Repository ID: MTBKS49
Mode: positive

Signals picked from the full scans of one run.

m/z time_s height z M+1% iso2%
871.107 221 4.4e1 - - -
832.625 221 4.3e1 - - -
704.054 221 4.2e1 - - -
796.632 221 3.6e1 - - -
840.153 221 3.5e1 - - -
649.088 221 1.2e2 - - -
796.146 221 1.1e2 - - -
1227.248 221 1.1e2 - - -
1226.261 221 9.0e1 - - -
580.165 221 7.6e1 - - -
869.103 221 7.5e1 - - -
832.137 221 7.2e1 - - -
877.173 221 7.2e1 - - -
868.113 221 5.2e1 - - -
831.616 221 4.0e1 - - -
854.155 221 4.0e1 - - -
419.585 221 3.6e1 - - -
532.054 222 1.5e2 1 29 -
707.048 222 4.4e1 1 53 -
802.135 222 3.7e1 - - -
505.022 222 3.6e1 - - -
489.035 222 3.5e1 - - -
848.131 222 3.5e1 - - -
481.990 224 1.6e2 - - -
182.062 224 8.1e1 - - -
293.117 224 5.1e1 - - -
149.935 225 6.0e1 - - -
506.184 225 3.9e1 - - -
202.127 225 3.7e1 - - -
771.235 225 5.3e1 - - -
489.050 226 1.1e2 - - -
409.109 226 1.0e2 - - -
386.120 226 7.1e1 - - -
177.056 226 6.3e1 - - -
128.952 226 5.6e1 - - -
440.044 226 5.2e1 - - -
236.987 226 5.1e1 - - -
149.932 226 5.0e1 - - -
225.077 226 1.0e2 - - -
176.970 226 6.6e1 - - -
186.969 227 1.2e2 - - -
661.317 227 8.5e1 - - -
505.185 227 1.1e2 - - -
140.953 227 8.9e1 - - -
133.978 227 5.0e1 - - -
178.992 228 4.8e1 - - -
487.194 228 4.4e1 - - -
456.150 228 1.7e2 - - -
308.110 228 1.5e2 - - -
600.291 228 1.4e2 1 34 -
469.157 228 1.3e2 - - -
141.960 228 1.0e2 - - -
263.542 228 7.6e1 - - -
328.032 229 1.1e2 - - -
546.056 229 9.0e1 1 25 -
297.081 229 5.0e1 - - -
334.022 229 4.7e1 - - -
449.108 229 1.4e2 - - -
233.083 229 1.1e2 - - -
149.935 229 5.2e1 - - -
114.957 230 4.6e1 - - -
534.998 231 1.8e2 - - -
193.129 231 6.0e1 - - -
399.123 232 1.7e2 - - -
538.993 232 5.6e1 - - -
289.069 232 1.6e2 - - -
293.094 232 1.4e2 - - -
124.051 232 1.1e2 - - -
165.055 232 1.1e2 - - -
390.027 232 1.1e2 - - -
347.005 232 7.8e1 - - -
151.040 232 5.6e1 - - -
564.067 232 4.9e1 - - -
418.965 232 4.8e1 - - -
305.064 232 4.0e1 - - -
123.044 233 1.7e2 - - -
139.988 233 1.3e2 - - -
733.126 233 7.7e1 - - -
409.109 233 1.4e2 - - -
443.052 233 1.1e2 - - -
207.064 234 1.7e2 1 13 -
225.074 234 8.6e1 - - -
630.299 234 6.4e1 - - -
538.191 234 5.7e1 - - -
324.016 234 3.9e1 - - -
209.152 234 1.0e2 - - -
630.308 234 7.4e1 - - -
389.215 234 3.5e1 - - -
667.082 235 1.2e2 1 35 46
303.047 235 9.4e1 - - -
641.116 235 7.6e1 - - -
177.054 235 5.2e1 - - -
717.066 235 4.6e1 - - -
950.127 235 4.1e1 - - -
506.037 235 3.8e1 - - -
505.026 235 1.6e2 - - -
664.077 235 1.5e2 - - -
1280.251 235 8.1e1 - - -
546.054 235 6.7e1 1 34 -
767.141 235 6.0e1 - - -
